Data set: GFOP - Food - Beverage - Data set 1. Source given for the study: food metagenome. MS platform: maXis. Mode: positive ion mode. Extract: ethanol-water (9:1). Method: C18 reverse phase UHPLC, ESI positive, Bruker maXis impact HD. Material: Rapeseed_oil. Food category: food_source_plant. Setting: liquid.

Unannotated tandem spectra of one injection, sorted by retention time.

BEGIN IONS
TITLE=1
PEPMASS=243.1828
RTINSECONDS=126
81.0714 146
84.0824 160
95.0872 43
102.0925 999
123.1163 279
128.1097 172
END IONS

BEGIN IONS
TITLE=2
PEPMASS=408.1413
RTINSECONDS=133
144.0376 53
149.0778 46
153.0407 96
166.0492 50
175.0511 106
194.0813 61
195.0610 77
195.0891 174
196.0523 41
201.0703 52
204.0620 125
210.0753 40
217.0705 999
218.0681 49
223.0658 55
232.0713 607
233.0732 44
235.0799 247
236.0877 39
241.0396 40
241.0774 751
255.0397 41
269.0573 47
273.0536 65
287.0669 99
320.1039 168
END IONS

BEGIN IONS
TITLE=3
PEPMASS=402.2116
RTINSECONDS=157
123.1179 201
145.0506 207
146.0532 37
162.0791 73
202.1070 999
203.1115 86
228.1227 49
402.2130 164
END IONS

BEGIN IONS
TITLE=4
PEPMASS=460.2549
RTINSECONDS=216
101.0245 45
123.1175 97
133.0872 51
145.0497 46
159.0617 46
189.0750 150
206.1023 49
216.1208 68
246.1341 999
247.1399 161
272.1505 116
460.2559 143
END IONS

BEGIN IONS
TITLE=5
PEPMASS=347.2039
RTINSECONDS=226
84.0818 24
99.0462 24
102.0928 23
123.1176 74
143.0932 60
145.0489 160
159.0658 90
202.1051 224
203.1134 33
228.1199 29
347.2042 999
END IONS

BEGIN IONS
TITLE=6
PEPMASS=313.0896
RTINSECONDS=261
92.0505 139
99.0449 44
108.0452 316
127.0490 38
141.0531 61
154.0623 110
155.0695 68
156.0117 401
156.0769 999
157.0793 79
159.0658 89
173.0577 75
218.0227 109
230.0799 56
245.1032 123
311.0799 242
313.0872 62
END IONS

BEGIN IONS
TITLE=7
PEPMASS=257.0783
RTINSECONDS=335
95.0880 47
98.9774 35
105.0702 63
106.0685 35
107.0867 43
109.1033 35
131.0029 123
133.0652 999
134.0693 69
137.0972 40
149.0125 96
149.1303 59
167.0204 129
184.9927 39
195.1321 34
END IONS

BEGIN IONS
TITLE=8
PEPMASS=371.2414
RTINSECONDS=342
101.0606 29
202.1118 28
329.1962 104
330.1912 33
371.2403 999
END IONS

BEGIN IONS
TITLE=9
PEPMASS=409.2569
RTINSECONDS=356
148.1200 25
407.2401 58
409.2560 999
END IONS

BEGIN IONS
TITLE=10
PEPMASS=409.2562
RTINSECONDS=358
195.0869 20
407.2417 67
409.2571 999
END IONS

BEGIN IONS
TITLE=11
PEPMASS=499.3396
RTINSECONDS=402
201.1236 34
273.1826 38
341.2083 66
383.2528 82
409.2758 34
441.2980 47
467.3147 999
468.3166 331
469.3165 42
481.3265 61
482.3316 35
499.3410 367
END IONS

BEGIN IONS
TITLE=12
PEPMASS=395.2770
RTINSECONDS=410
124.9992 26
184.0726 181
236.2372 30
251.2518 30
264.2696 102
393.2626 124
395.2770 999
END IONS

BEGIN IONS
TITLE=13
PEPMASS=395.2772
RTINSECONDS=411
124.9952 40
184.0739 199
250.2570 35
264.2691 97
265.2733 26
393.2623 153
393.3007 41
395.2773 999
END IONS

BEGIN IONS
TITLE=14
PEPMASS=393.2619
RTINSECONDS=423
125.0002 51
184.0740 399
236.2374 40
264.2679 207
393.2626 999
END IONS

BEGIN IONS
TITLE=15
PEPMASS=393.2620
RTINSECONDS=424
125.0020 31
149.0245 39
184.0726 200
236.2269 23
264.2669 103
265.2703 63
393.2618 999
END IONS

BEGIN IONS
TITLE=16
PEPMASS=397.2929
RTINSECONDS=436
86.0955 9
124.9979 12
184.0741 125
185.0758 12
250.2578 10
264.2677 75
265.2714 34
266.2782 10
339.2274 16
357.2308 13
395.2729 35
397.2926 999
END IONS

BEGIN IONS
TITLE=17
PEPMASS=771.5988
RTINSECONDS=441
184.0736 999
395.2774 245
396.2817 92
397.2934 580
398.2964 151
413.3121 41
END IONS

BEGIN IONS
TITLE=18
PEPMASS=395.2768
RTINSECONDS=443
125.0016 151
184.0727 930
185.0763 78
236.2350 46
250.2523 48
264.2685 479
265.2705 108
393.2615 132
395.2769 999
END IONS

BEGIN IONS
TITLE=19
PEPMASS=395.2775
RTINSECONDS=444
86.0967 46
124.9993 116
184.0740 702
185.0778 62
236.2348 69
250.2520 69
264.2672 390
265.2750 79
393.2631 158
395.2777 999
END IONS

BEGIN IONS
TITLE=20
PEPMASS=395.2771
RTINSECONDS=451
86.0973 12
98.9878 10
125.0007 26
184.0742 207
185.0795 16
236.2391 30
250.2536 17
264.2693 122
265.2735 35
393.2563 10
395.2770 999
END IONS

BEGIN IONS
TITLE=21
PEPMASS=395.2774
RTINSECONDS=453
82.0660 12
86.0982 23
124.9995 29
135.0796 15
184.0734 226
185.0772 15
236.2366 19
250.2553 12
264.2679 174
265.2702 45
395.2771 999
END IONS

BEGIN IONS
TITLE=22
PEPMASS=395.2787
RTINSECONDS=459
86.0981 45
124.9998 228
184.0741 999
185.0751 49
236.2386 88
250.2525 99
264.2691 681
265.2705 80
393.2916 47
395.2760 115
END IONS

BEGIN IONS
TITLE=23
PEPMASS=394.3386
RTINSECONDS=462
86.0983 44
125.0001 82
184.0733 999
185.0748 86
236.2363 130
237.2425 39
250.2502 66
264.2696 440
265.2727 112
END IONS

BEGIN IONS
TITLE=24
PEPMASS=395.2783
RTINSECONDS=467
86.0975 41
125.0003 110
184.0737 999
185.0753 83
236.2374 133
250.2534 53
264.2681 384
265.2732 120
395.2762 105
END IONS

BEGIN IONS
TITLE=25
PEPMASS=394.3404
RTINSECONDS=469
86.0973 47
125.0009 200
184.0733 999
185.0778 74
236.2376 173
237.2410 47
250.2561 66
264.2687 614
265.2736 141
END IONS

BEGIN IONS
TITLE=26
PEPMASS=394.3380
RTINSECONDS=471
82.0672 42
86.0972 58
124.9999 164
184.0735 999
185.0783 82
236.2369 115
237.2418 51
250.2556 59
264.2681 571
265.2727 156
END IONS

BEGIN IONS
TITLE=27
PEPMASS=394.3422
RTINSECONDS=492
125.0004 117
184.0730 999
185.0774 63
236.2368 133
250.2514 86
264.2692 478
265.2701 81
END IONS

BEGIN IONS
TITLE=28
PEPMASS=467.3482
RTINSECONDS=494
184.0751 77
467.3512 999
END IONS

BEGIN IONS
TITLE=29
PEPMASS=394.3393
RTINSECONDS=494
86.0973 35
125.0003 100
184.0735 999
185.0750 48
236.2370 181
237.2436 38
250.2551 110
264.2689 537
265.2734 97
340.3563 35
END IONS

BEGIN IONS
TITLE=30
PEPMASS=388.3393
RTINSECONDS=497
82.0668 45
86.0983 57
124.9996 82
184.0725 999
185.0738 52
236.2368 130
264.2692 173
265.2745 66
END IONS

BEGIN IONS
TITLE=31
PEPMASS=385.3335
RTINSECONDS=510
86.0983 72
125.0029 144
184.0727 999
185.0741 89
236.2368 239
237.2360 55
250.2524 55
264.2670 301
265.2763 58
END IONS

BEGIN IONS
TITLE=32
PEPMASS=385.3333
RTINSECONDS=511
86.0977 42
125.0005 77
184.0732 999
185.0764 92
236.2381 176
237.2407 45
250.2514 67
264.2687 339
265.2716 59
END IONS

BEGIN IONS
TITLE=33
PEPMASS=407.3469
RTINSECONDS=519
124.9979 61
184.0728 999
185.0809 64
264.1859 48
264.2690 577
265.2735 113
END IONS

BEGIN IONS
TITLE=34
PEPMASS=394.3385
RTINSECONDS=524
86.0969 64
125.0003 153
184.0737 999
185.0776 53
236.2366 230
237.2385 43
250.2531 77
264.2690 425
265.2728 93
END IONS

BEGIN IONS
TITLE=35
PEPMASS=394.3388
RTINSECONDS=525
86.0977 49
125.0000 118
184.0738 999
185.0760 68
236.2380 215
237.2412 32
250.2513 83
264.2688 468
265.2726 107
END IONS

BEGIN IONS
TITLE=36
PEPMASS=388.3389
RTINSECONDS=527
86.0992 39
125.0004 114
184.0735 999
185.0786 122
236.2388 140
237.2439 39
250.2509 47
264.2682 205
265.2699 118
340.3606 36
END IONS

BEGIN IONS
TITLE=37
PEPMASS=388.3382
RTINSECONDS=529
86.0951 49
113.0533 50
124.9987 192
149.0196 43
184.0737 999
185.0757 138
236.2397 181
237.2434 49
251.2571 41
264.2659 211
265.2710 130
END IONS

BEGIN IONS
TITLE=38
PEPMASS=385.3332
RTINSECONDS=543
86.0962 47
124.9998 150
184.0735 999
185.0766 56
236.2378 179
237.2395 60
250.2537 81
264.2664 289
265.2718 67
383.3121 36
END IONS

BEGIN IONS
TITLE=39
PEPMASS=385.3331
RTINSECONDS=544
86.0981 55
124.9994 120
184.0734 999
185.0753 57
236.2373 214
250.2513 45
264.2708 318
265.2734 72
END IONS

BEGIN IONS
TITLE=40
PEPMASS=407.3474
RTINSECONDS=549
86.0995 86
125.0001 73
184.0724 999
185.0777 54
264.2676 492
265.2711 189
END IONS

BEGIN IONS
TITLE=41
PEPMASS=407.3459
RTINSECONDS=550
82.0653 45
86.0976 44
124.9998 143
184.0735 999
264.2689 351
265.2688 86
END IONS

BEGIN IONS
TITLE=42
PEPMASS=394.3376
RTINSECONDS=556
86.0978 60
124.9999 112
184.0734 999
185.0765 70
236.2381 224
237.2395 52
250.2517 76
264.2687 385
265.2717 78
END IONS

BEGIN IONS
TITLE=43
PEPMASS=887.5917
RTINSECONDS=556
184.0726 187
265.9884 49
266.9955 250
267.9967 61
269.0076 44
281.9979 56
283.0120 44
283.9978 999
284.9974 242
286.0067 47
310.0146 79
575.5046 40
586.5837 101
587.5950 52
603.5414 36
604.6028 252
605.5616 42
605.6033 89
613.3378 38
631.3488 52
632.3431 32
633.5758 53
851.5627 39
852.5679 40
869.5865 39
870.5822 50
884.7242 31
885.7168 38
END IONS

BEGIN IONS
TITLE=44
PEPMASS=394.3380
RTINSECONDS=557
86.0973 43
125.0003 96
184.0736 999
185.0748 57
236.2370 238
237.2401 53
250.2530 74
264.2688 396
265.2725 72
END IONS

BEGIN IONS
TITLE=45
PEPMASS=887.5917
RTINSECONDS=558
104.1074 40
184.0708 89
265.9886 50
266.9950 249
268.0010 48
282.0009 48
283.9989 999
284.9986 139
286.0039 56
292.0020 34
310.0128 64
586.5909 109
604.6007 156
605.6062 59
851.5776 70
852.5698 39
869.5861 52
870.5828 35
END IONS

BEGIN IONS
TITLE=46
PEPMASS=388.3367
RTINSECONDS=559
86.0974 56
124.9994 113
184.0732 999
185.0760 106
236.2380 144
237.2427 71
250.2511 31
264.2670 105
265.2719 109
END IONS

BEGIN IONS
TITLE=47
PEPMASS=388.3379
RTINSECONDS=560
82.0662 32
86.0979 41
124.9989 120
184.0738 999
185.0759 83
236.2376 184
250.2545 44
251.2603 45
264.2703 201
265.2752 81
END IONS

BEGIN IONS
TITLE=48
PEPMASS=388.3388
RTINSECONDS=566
125.0017 99
184.0735 999
185.0781 92
236.2365 204
237.2436 93
250.2487 49
264.2676 253
265.2718 106
END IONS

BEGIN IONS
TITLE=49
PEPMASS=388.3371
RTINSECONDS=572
86.0968 68
125.0015 184
184.0737 999
185.0764 160
236.2382 184
237.2435 66
250.2486 47
264.2669 235
265.2706 69
END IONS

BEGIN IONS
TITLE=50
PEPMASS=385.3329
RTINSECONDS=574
86.0972 76
125.0001 174
184.0733 999
185.0762 76
236.2369 245
237.2394 40
250.2538 56
264.2682 337
265.2714 83
END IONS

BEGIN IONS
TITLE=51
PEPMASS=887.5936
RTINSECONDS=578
184.0744 140
265.9875 69
266.9965 189
268.0011 49
282.0028 61
283.9978 999
285.0011 206
285.9986 55
310.0125 53
575.5011 40
577.5192 40
586.5955 126
587.5941 56
591.4996 40
603.5330 40
604.6025 190
605.6053 115
613.3547 33
617.5184 33
631.3558 32
851.5785 44
852.5736 36
869.5811 45
END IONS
